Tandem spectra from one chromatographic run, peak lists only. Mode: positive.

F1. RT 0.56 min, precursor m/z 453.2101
137.043 (1), 166.085 (1), 276.144 (1), 322.146 (1), 393.202 (2), 394.213 (1), 450.243 (1), 451.093 (1), 451.214 (13), 453.210 (100)

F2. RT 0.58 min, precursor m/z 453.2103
138.052 (1), 139.039 (1), 166.086 (2), 276.141 (2), 391.198 (1), 393.222 (2), 394.211 (1), 438.198 (1), 451.217 (16), 453.211 (100)

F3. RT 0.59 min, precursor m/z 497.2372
129.048 (1), 136.077 (1), 145.019 (1), 307.676 (1), 313.156 (1), 437.238 (3), 453.199 (1), 495.157 (1), 495.243 (9), 497.237 (100)

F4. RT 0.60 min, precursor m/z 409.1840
89.061 (1), 99.042 (1), 111.048 (1), 144.087 (2), 158.080 (1), 163.062 (2), 181.976 (1), 349.174 (2), 407.189 (21), 409.185 (100)

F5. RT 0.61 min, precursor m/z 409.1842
132.104 (1), 134.102 (1), 224.071 (1), 253.028 (1), 269.163 (1), 284.010 (1), 343.093 (1), 349.189 (1), 407.188 (18), 409.184 (100)

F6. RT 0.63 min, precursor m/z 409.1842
145.063 (1), 161.010 (1), 220.108 (1), 264.070 (1), 277.047 (1), 299.157 (1), 349.182 (3), 364.241 (1), 407.189 (23), 409.184 (100)

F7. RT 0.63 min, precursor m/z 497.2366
100.113 (1), 238.130 (1), 252.067 (1), 297.107 (1), 329.204 (1), 411.208 (1), 435.225 (2), 494.252 (1), 495.240 (13), 497.237 (100)

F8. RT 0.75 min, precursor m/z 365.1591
133.096 (2), 173.988 (2), 227.093 (3), 305.158 (6), 327.168 (2), 335.144 (2), 345.216 (3), 346.185 (3), 363.162 (64), 365.160 (100)

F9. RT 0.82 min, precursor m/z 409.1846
132.110 (5), 160.077 (5), 161.956 (5), 219.047 (6), 254.152 (5), 339.217 (6), 340.208 (5), 384.255 (5), 407.192 (33), 409.183 (100)

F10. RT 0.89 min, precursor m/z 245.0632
86.096 (8), 100.026 (9), 184.176 (9), 205.033 (8), 207.150 (9), 209.159 (9), 210.144 (8), 211.050 (10), 241.036 (9), 245.065 (100)

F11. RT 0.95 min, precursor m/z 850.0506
245.936 (7), 246.923 (6), 248.920 (5), 299.927 (5), 523.959 (6), 655.982 (5), 676.002 (5), 808.001 (100), 809.008 (17), 850.058 (14)

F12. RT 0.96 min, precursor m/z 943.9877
307.052 (7), 322.960 (7), 336.947 (7), 461.907 (13), 545.410 (7), 604.902 (6), 626.694 (7), 712.060 (7), 778.996 (8), 943.995 (100)

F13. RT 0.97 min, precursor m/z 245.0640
111.039 (6), 114.068 (13), 130.085 (6), 132.088 (6), 132.102 (6), 159.044 (6), 199.980 (7), 226.179 (17), 230.254 (6), 245.064 (100)

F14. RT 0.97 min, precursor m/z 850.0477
155.983 (6), 245.935 (14), 283.918 (4), 299.925 (5), 320.922 (5), 675.976 (11), 686.485 (4), 808.003 (100), 809.007 (8), 850.053 (9)

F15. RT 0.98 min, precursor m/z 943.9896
197.087 (10), 247.940 (9), 277.103 (10), 374.864 (10), 409.778 (8), 492.765 (9), 617.444 (12), 728.077 (9), 879.936 (9), 943.995 (100)

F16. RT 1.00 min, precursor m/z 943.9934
193.963 (8), 256.097 (8), 281.074 (9), 355.004 (7), 375.945 (12), 385.828 (8), 603.996 (7), 647.571 (7), 863.565 (7), 943.991 (100)

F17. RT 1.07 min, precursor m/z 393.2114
121.022 (5), 145.096 (5), 149.023 (10), 205.012 (5), 242.146 (6), 249.050 (5), 281.177 (5), 295.207 (6), 347.197 (7), 393.211 (100)

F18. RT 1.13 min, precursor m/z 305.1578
84.080 (9), 86.096 (9), 115.005 (13), 165.079 (6), 173.986 (7), 192.087 (6), 222.071 (6), 240.143 (7), 303.069 (9), 305.156 (100)

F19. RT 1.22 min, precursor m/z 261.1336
128.074 (4), 130.088 (3), 132.103 (14), 140.075 (4), 193.121 (4), 196.138 (4), 197.136 (4), 214.146 (7), 215.149 (8), 261.132 (100)

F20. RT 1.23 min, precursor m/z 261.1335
84.043 (7), 86.098 (12), 132.105 (6), 160.103 (4), 187.950 (4), 198.118 (5), 214.141 (12), 215.034 (5), 244.112 (4), 261.131 (100)

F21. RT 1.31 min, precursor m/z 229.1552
86.097 (35), 116.072 (95), 117.073 (12), 141.957 (11), 162.078 (13), 195.233 (12), 204.153 (12), 207.078 (11), 219.052 (12), 229.152 (100)

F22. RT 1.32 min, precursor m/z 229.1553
86.096 (33), 87.097 (14), 116.070 (47), 119.972 (8), 163.946 (11), 182.091 (8), 197.029 (8), 204.978 (8), 205.145 (10), 229.158 (100)

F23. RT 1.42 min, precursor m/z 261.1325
86.093 (6), 88.038 (4), 127.079 (4), 132.099 (19), 140.072 (3), 150.057 (3), 176.922 (3), 199.111 (3), 235.018 (4), 261.134 (100)

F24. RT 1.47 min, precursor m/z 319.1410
118.067 (18), 144.082 (26), 164.861 (23), 181.044 (20), 202.085 (17), 214.017 (17), 225.059 (16), 228.003 (17), 272.092 (19), 319.141 (100)

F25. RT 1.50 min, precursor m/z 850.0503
245.937 (5), 299.922 (3), 451.950 (5), 563.959 (5), 675.965 (7), 676.007 (6), 693.996 (7), 807.999 (100), 809.002 (12), 850.058 (13)

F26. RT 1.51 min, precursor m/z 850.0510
175.989 (6), 245.944 (9), 268.931 (5), 299.930 (9), 543.962 (7), 563.962 (5), 675.973 (9), 808.001 (100), 809.004 (16), 850.046 (16)

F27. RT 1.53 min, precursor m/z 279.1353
86.097 (12), 105.033 (13), 112.089 (14), 116.070 (18), 136.078 (100), 149.022 (41), 212.058 (13), 220.091 (16), 225.079 (13), 275.964 (14)

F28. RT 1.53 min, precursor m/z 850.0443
212.915 (15), 245.938 (22), 319.935 (11), 543.960 (13), 563.967 (13), 675.982 (10), 694.000 (8), 807.996 (100), 809.020 (15), 850.050 (14)

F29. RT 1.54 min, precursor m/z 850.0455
175.992 (4), 182.978 (6), 212.920 (6), 248.916 (6), 266.924 (6), 563.959 (7), 675.989 (14), 807.846 (4), 807.997 (100), 809.005 (14)

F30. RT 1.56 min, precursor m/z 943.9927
150.013 (9), 187.083 (9), 206.077 (9), 246.890 (9), 482.007 (8), 605.715 (9), 667.980 (9), 800.146 (9), 858.040 (10), 944.000 (100)

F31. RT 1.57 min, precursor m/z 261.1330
84.044 (8), 84.078 (4), 86.095 (25), 123.961 (4), 132.104 (14), 164.104 (4), 180.075 (5), 215.184 (5), 244.123 (10), 261.130 (100)

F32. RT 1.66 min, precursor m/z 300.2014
89.059 (65), 97.032 (19), 109.103 (21), 111.120 (20), 131.067 (18), 133.085 (39), 239.245 (18), 257.250 (80), 258.998 (19), 283.173 (100)

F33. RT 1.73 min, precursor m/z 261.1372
84.046 (31), 86.096 (62), 132.102 (100), 140.071 (9), 147.111 (13), 188.069 (10), 198.111 (24), 204.899 (9), 244.118 (27), 255.922 (13)

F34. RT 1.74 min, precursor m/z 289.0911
100.075 (12), 123.084 (10), 132.059 (12), 154.964 (10), 172.079 (11), 204.948 (10), 231.090 (10), 243.123 (14), 277.913 (13), 289.087 (100)

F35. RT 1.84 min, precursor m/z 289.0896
116.073 (9), 120.990 (11), 153.024 (11), 157.047 (11), 195.067 (9), 214.171 (9), 219.035 (11), 227.204 (10), 287.142 (11), 289.089 (100)

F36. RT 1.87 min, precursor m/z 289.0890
132.067 (10), 181.044 (11), 187.108 (18), 211.037 (11), 227.204 (11), 235.998 (11), 247.033 (12), 278.081 (14), 287.043 (12), 289.091 (100)

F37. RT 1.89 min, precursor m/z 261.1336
86.097 (4), 112.081 (2), 130.050 (3), 132.102 (3), 167.074 (3), 188.073 (2), 198.117 (3), 229.074 (3), 244.120 (5), 261.131 (100)

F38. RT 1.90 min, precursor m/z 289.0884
84.079 (12), 91.054 (12), 93.068 (10), 144.078 (10), 160.911 (10), 174.985 (10), 230.223 (11), 234.952 (22), 243.969 (10), 289.089 (100)

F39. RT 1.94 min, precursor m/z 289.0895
105.035 (18), 126.069 (12), 144.078 (14), 181.081 (14), 193.163 (18), 207.112 (16), 215.031 (16), 271.207 (14), 287.150 (17), 289.091 (100)

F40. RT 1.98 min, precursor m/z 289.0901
85.029 (8), 95.084 (12), 137.964 (9), 174.055 (11), 181.000 (7), 228.205 (8), 250.063 (11), 260.041 (11), 261.896 (10), 289.091 (100)

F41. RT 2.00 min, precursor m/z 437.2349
83.051 (9), 159.122 (11), 178.169 (12), 189.953 (12), 306.094 (14), 331.225 (10), 384.891 (9), 391.105 (11), 415.216 (14), 437.241 (100)

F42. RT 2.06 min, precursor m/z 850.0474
183.956 (5), 224.037 (4), 232.927 (6), 245.942 (6), 246.919 (6), 543.955 (7), 675.987 (19), 808.002 (100), 808.991 (13), 850.054 (20)

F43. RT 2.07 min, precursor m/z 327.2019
89.058 (33), 103.037 (20), 120.078 (21), 133.083 (38), 212.151 (19), 221.140 (35), 285.277 (100), 286.281 (37), 302.994 (22), 303.297 (37)

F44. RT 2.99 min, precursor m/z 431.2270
86.098 (2), 89.059 (13), 124.075 (3), 133.086 (9), 157.099 (2), 166.098 (3), 177.112 (5), 272.068 (2), 415.252 (6), 431.226 (100)

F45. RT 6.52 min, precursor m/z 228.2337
81.070 (4), 85.105 (8), 88.074 (4), 97.101 (4), 107.082 (4), 130.067 (4), 140.078 (4), 150.083 (7), 175.119 (4), 228.231 (100)

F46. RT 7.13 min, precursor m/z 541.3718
283.264 (1), 541.372 (100)

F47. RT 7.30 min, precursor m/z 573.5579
81.087 (3), 95.105 (2), 137.164 (2), 279.294 (4), 311.363 (6), 312.365 (2), 557.575 (4), 570.534 (5), 571.506 (52), 573.558 (100)

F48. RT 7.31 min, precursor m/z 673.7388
87.082 (1), 117.140 (3), 133.145 (1), 175.208 (1), 613.688 (2), 653.766 (1), 670.757 (1), 670.793 (2), 671.760 (2), 673.740 (100)

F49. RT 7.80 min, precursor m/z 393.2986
113.132 (4), 149.024 (100), 150.026 (9), 167.034 (16), 391.305 (7), 393.301 (52)

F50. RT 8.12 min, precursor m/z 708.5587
171.138 (99), 172.139 (8), 199.169 (67), 200.173 (8), 227.202 (73), 228.205 (7), 255.232 (100), 256.235 (23), 311.293 (7), 708.561 (100)

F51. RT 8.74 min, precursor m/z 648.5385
171.138 (9), 199.169 (6), 227.201 (100), 228.206 (13), 255.232 (8), 283.264 (10), 284.270 (3), 648.541 (18)

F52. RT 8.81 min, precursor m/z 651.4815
86.059 (3), 117.091 (3), 133.089 (2), 175.134 (2), 227.201 (9), 228.208 (3), 283.268 (2), 367.358 (13), 368.361 (5), 651.480 (100)

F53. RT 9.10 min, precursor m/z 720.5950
171.138 (27), 199.169 (15), 227.201 (92), 228.205 (13), 255.232 (84), 256.236 (13), 283.264 (17), 311.296 (30), 312.297 (6), 720.599 (100)

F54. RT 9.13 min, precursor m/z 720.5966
171.139 (33), 199.169 (14), 227.201 (100), 228.205 (21), 255.233 (97), 256.237 (16), 283.263 (14), 311.296 (28), 312.299 (5), 720.598 (80)

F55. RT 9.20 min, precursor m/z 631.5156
171.138 (7), 199.169 (22), 227.201 (100), 228.207 (10), 255.232 (86), 256.238 (16), 283.263 (22), 284.266 (5), 311.297 (7), 629.430 (4)

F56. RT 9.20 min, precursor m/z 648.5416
98.983 (4), 171.139 (16), 199.170 (11), 227.201 (96), 228.203 (14), 255.233 (100), 256.237 (17), 283.263 (17), 311.297 (18), 648.542 (19)

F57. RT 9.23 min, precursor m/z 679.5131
199.176 (4), 227.204 (6), 228.200 (5), 255.234 (12), 307.265 (19), 309.279 (31), 310.284 (4), 624.390 (4), 676.584 (5), 679.516 (100)

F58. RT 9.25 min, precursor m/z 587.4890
199.168 (15), 227.202 (100), 228.203 (10), 250.071 (3), 255.234 (100), 256.233 (17), 283.263 (8), 418.251 (3)

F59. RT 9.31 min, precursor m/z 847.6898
255.234 (10), 283.264 (100), 284.268 (17), 311.294 (8)

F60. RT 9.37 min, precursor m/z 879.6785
227.201 (100), 228.206 (15), 255.233 (65), 256.236 (10), 283.264 (96), 284.267 (16)

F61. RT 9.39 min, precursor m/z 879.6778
199.169 (9), 227.201 (100), 228.205 (11), 255.233 (38), 256.236 (8), 283.264 (83), 284.268 (16), 311.295 (6)

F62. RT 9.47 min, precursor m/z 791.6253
227.201 (100), 228.204 (13), 255.232 (49), 256.236 (7), 283.264 (92), 284.267 (16), 311.296 (3)

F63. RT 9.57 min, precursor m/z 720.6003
227.201 (97), 228.206 (18), 229.205 (4), 255.232 (57), 256.236 (7), 283.264 (100), 284.268 (18), 311.295 (4), 720.599 (44)

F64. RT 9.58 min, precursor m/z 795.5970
227.202 (6), 228.205 (1), 255.230 (1), 283.265 (3), 310.285 (1), 791.646 (1), 792.656 (6), 793.485 (1), 793.656 (4), 795.597 (100)

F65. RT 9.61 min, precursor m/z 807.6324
227.198 (4), 255.233 (2), 283.262 (5), 284.273 (2), 310.279 (2), 803.665 (1), 804.696 (4), 805.527 (1), 805.698 (1), 807.630 (100)

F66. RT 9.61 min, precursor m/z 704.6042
227.202 (33), 228.177 (5), 228.216 (7), 255.232 (19), 276.159 (5), 283.264 (22), 284.278 (7), 311.292 (9), 350.161 (4), 704.605 (100)

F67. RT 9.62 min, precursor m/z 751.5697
227.198 (1), 228.207 (2), 255.237 (1), 283.263 (3), 284.268 (1), 309.282 (1), 311.298 (1), 748.634 (3), 749.630 (8), 751.571 (100)

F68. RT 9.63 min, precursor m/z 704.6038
227.199 (52), 228.207 (5), 255.230 (11), 283.265 (32), 284.271 (10), 309.284 (16), 701.505 (5), 702.485 (6), 702.988 (5), 704.605 (100)

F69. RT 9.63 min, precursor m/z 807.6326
227.201 (1), 283.262 (4), 284.263 (2), 309.276 (3), 804.593 (1), 804.692 (3), 805.203 (1), 805.540 (2), 805.689 (1), 807.632 (100)

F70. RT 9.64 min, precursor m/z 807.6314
199.170 (1), 227.205 (1), 255.238 (3), 283.260 (3), 309.281 (2), 803.585 (1), 805.534 (2), 805.578 (2), 805.628 (1), 807.628 (100)

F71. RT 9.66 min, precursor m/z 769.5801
199.181 (2), 210.986 (2), 228.201 (2), 255.240 (3), 256.237 (3), 283.264 (2), 284.270 (3), 312.311 (2), 542.416 (2), 769.581 (100)

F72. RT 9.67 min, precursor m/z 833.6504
309.275 (3), 310.286 (2), 551.400 (1), 552.392 (1), 556.194 (1), 829.633 (1), 830.707 (1), 831.567 (1), 831.690 (1), 833.648 (100)

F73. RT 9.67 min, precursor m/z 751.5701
227.196 (2), 283.270 (2), 309.279 (4), 689.257 (2), 747.513 (2), 748.554 (2), 748.641 (2), 749.478 (2), 749.624 (39), 751.571 (100)

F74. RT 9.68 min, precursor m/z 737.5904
227.201 (1), 283.259 (1), 311.293 (1), 481.345 (1), 735.461 (2), 737.590 (100)

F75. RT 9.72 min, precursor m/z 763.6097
96.087 (1), 227.203 (1), 284.266 (2), 309.281 (2), 464.232 (1), 507.367 (1), 760.585 (1), 760.663 (2), 761.670 (2), 763.609 (100)

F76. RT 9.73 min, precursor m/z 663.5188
327.079 (7), 328.079 (4), 383.142 (9), 439.208 (13), 440.217 (5), 495.264 (12), 551.336 (5), 607.391 (6), 608.389 (5), 663.519 (100)

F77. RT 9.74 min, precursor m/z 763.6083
101.070 (2), 102.130 (2), 227.203 (1), 284.265 (1), 285.273 (1), 309.277 (1), 663.458 (1), 760.669 (1), 761.571 (1), 763.606 (100)

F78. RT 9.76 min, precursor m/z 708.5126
251.049 (17), 327.075 (32), 439.202 (18), 440.214 (22), 495.270 (89), 496.274 (22), 551.335 (16), 607.393 (18), 663.457 (100), 664.457 (57)

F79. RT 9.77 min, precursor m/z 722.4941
439.201 (41), 495.271 (85), 496.268 (20), 551.332 (25), 607.388 (22), 608.398 (20), 663.455 (81), 664.464 (41), 665.452 (17), 685.434 (100)

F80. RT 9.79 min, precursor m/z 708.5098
251.045 (23), 327.079 (30), 439.208 (51), 495.266 (53), 551.333 (26), 607.391 (21), 608.394 (17), 663.452 (100), 664.455 (21), 708.513 (20)

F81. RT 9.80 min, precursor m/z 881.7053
269.253 (2), 283.265 (2), 311.301 (3), 312.297 (4), 866.051 (1), 878.619 (1), 878.752 (2), 879.160 (2), 879.725 (1), 881.704 (100)

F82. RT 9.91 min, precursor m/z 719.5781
95.084 (2), 96.092 (2), 139.073 (2), 228.200 (2), 307.263 (2), 309.182 (2), 311.290 (2), 329.340 (2), 346.232 (2), 719.582 (100)

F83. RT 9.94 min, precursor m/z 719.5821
167.124 (1), 220.155 (2), 242.221 (2), 256.257 (2), 283.264 (2), 284.269 (2), 307.266 (2), 309.281 (11), 717.562 (3), 719.581 (100)

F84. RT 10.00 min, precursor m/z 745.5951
81.031 (1), 255.240 (1), 283.271 (1), 309.280 (2), 310.283 (2), 311.295 (1), 355.160 (1), 742.570 (1), 745.596 (100)

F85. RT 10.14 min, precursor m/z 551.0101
95.011 (32), 115.964 (98), 133.970 (81), 151.982 (40), 247.933 (68), 471.984 (33), 480.985 (33), 526.994 (38), 527.996 (100), 536.998 (68)

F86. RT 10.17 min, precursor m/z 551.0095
74.934 (18), 95.010 (35), 115.961 (60), 133.971 (100), 246.920 (19), 247.935 (20), 480.995 (24), 526.997 (39), 527.992 (35), 537.000 (26)

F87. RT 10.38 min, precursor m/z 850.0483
245.940 (13), 246.918 (8), 282.882 (8), 523.953 (8), 655.974 (7), 675.968 (8), 807.913 (8), 807.999 (100), 809.009 (11), 841.226 (8)

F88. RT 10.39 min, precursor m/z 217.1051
94.974 (11), 95.081 (13), 127.966 (11), 131.974 (12), 150.973 (16), 170.943 (10), 174.952 (11), 174.979 (14), 191.116 (12), 217.105 (100)

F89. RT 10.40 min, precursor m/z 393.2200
149.023 (31), 160.040 (18), 309.140 (24), 321.347 (20), 327.161 (19), 329.180 (30), 330.187 (37), 347.191 (100), 350.875 (29), 365.197 (62)

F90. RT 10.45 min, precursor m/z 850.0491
210.918 (8), 245.941 (10), 246.925 (10), 248.916 (9), 282.878 (8), 452.942 (7), 675.977 (14), 808.000 (100), 809.008 (30), 850.036 (15)

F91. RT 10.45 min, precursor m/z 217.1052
84.958 (12), 106.962 (12), 119.881 (8), 131.977 (11), 132.993 (12), 151.962 (11), 154.987 (11), 165.977 (12), 194.998 (10), 217.107 (100)

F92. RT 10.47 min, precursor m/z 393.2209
141.001 (21), 144.998 (15), 149.025 (34), 155.016 (22), 307.130 (17), 327.162 (17), 329.175 (21), 345.192 (22), 347.190 (100), 365.198 (32)

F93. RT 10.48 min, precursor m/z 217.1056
108.973 (10), 109.106 (11), 111.968 (12), 113.964 (10), 136.957 (10), 173.075 (10), 176.934 (10), 188.898 (10), 203.910 (10), 217.104 (100)

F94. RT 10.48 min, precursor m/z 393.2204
150.025 (20), 180.890 (18), 202.035 (21), 254.894 (17), 327.165 (19), 345.196 (20), 347.188 (100), 348.196 (20), 348.879 (19), 365.197 (43)

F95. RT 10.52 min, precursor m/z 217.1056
97.993 (7), 100.992 (8), 131.973 (12), 140.984 (8), 144.007 (9), 146.960 (7), 149.990 (7), 169.973 (8), 184.933 (10), 217.102 (100)

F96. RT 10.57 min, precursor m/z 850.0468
236.956 (6), 245.937 (7), 246.923 (9), 266.932 (6), 328.788 (5), 451.955 (6), 655.980 (6), 675.993 (10), 808.000 (100), 850.047 (11)

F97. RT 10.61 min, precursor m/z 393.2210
144.996 (33), 149.029 (29), 203.945 (22), 311.166 (28), 327.162 (27), 329.180 (31), 330.146 (27), 347.186 (100), 348.193 (35), 365.201 (40)

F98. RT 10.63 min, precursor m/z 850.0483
245.939 (23), 635.555 (8), 675.973 (12), 676.982 (8), 693.985 (9), 743.245 (6), 807.470 (6), 807.998 (100), 809.008 (28), 850.037 (10)

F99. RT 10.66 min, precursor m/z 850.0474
212.916 (7), 245.944 (8), 246.921 (13), 263.943 (13), 498.143 (7), 606.672 (7), 675.983 (16), 808.004 (100), 809.000 (23), 850.042 (12)

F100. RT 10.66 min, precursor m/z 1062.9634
245.940 (30), 319.939 (21), 339.942 (21), 411.880 (19), 543.960 (22), 677.983 (21), 790.012 (18), 995.958 (81), 1039.946 (100), 1040.930 (18)

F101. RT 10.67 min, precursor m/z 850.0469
212.928 (6), 245.941 (11), 248.914 (5), 320.909 (5), 339.942 (5), 583.966 (6), 675.987 (8), 808.003 (100), 809.004 (6), 850.047 (12)

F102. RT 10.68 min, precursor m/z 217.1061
97.097 (13), 99.043 (12), 128.952 (12), 131.978 (11), 151.938 (24), 166.906 (10), 169.985 (11), 181.160 (14), 192.967 (15), 217.105 (100)

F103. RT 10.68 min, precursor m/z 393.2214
118.087 (22), 149.024 (29), 163.023 (23), 239.149 (21), 307.141 (32), 329.189 (23), 347.190 (100), 348.195 (21), 348.884 (23), 365.200 (24)

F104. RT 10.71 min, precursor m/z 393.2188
149.023 (25), 149.992 (18), 249.082 (18), 271.098 (18), 325.147 (32), 327.171 (40), 329.183 (33), 330.182 (25), 347.191 (100), 369.850 (18)

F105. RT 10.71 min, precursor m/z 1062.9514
247.933 (19), 320.938 (21), 565.975 (24), 677.974 (35), 789.991 (57), 906.809 (18), 995.964 (71), 996.951 (28), 1039.947 (100), 1041.516 (19)

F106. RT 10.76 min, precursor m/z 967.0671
228.930 (10), 247.933 (11), 645.439 (10), 777.782 (13), 789.999 (14), 833.647 (12), 855.243 (9), 922.014 (100), 922.997 (22), 924.019 (14)

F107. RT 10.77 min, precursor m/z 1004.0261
84.080 (8), 101.058 (8), 283.264 (7), 385.394 (7), 503.599 (9), 586.234 (8), 724.456 (12), 923.081 (7), 943.989 (100), 945.004 (12)

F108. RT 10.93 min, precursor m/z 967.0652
266.931 (10), 270.016 (10), 421.988 (9), 453.960 (17), 565.972 (10), 679.957 (11), 688.055 (10), 922.019 (100), 923.010 (27), 924.011 (10)

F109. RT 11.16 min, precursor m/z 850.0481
175.990 (6), 245.937 (15), 299.930 (7), 319.926 (9), 563.970 (8), 655.992 (12), 675.982 (15), 808.000 (100), 809.001 (17), 850.046 (20)

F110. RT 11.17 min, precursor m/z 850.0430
212.915 (10), 241.949 (6), 245.936 (13), 438.904 (5), 451.954 (5), 563.963 (6), 695.991 (8), 808.002 (100), 808.998 (18), 850.047 (17)

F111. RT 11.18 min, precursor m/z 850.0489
185.947 (4), 245.937 (8), 299.927 (8), 543.950 (5), 584.973 (6), 675.987 (7), 723.852 (4), 808.001 (100), 809.008 (26), 850.043 (13)

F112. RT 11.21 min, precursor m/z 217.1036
100.957 (12), 112.110 (10), 114.094 (10), 115.007 (10), 118.919 (7), 148.974 (11), 169.939 (11), 177.980 (7), 214.980 (12), 217.103 (100)

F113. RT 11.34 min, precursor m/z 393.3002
134.969 (6), 137.022 (7), 149.024 (29), 163.881 (8), 202.114 (6), 213.053 (8), 247.032 (6), 305.951 (6), 322.128 (9), 393.297 (100)

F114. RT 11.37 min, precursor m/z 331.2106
156.993 (12), 189.156 (13), 191.179 (13), 204.971 (15), 227.202 (15), 233.880 (11), 255.240 (14), 307.929 (15), 318.216 (17), 331.211 (100)

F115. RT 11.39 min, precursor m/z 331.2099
107.064 (7), 135.116 (8), 149.999 (8), 151.148 (12), 179.117 (12), 214.089 (9), 225.043 (16), 271.130 (9), 320.887 (8), 331.207 (100)

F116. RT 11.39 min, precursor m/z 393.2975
129.139 (14), 149.002 (15), 182.041 (15), 219.093 (15), 240.939 (14), 283.019 (15), 323.135 (19), 361.181 (15), 386.224 (15), 393.293 (100)

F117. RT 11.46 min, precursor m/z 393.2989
133.086 (16), 136.009 (13), 149.024 (46), 227.203 (26), 286.191 (14), 287.163 (14), 329.178 (31), 332.975 (13), 366.195 (14), 393.297 (100)

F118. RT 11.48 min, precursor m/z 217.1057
91.058 (13), 92.902 (10), 125.962 (14), 129.059 (9), 133.928 (12), 151.938 (19), 167.941 (16), 169.951 (10), 193.922 (14), 217.106 (100)

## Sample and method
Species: Homo sapiens
Instrument: maXis
Sample: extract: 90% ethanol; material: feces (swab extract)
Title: AMG 500 09202016
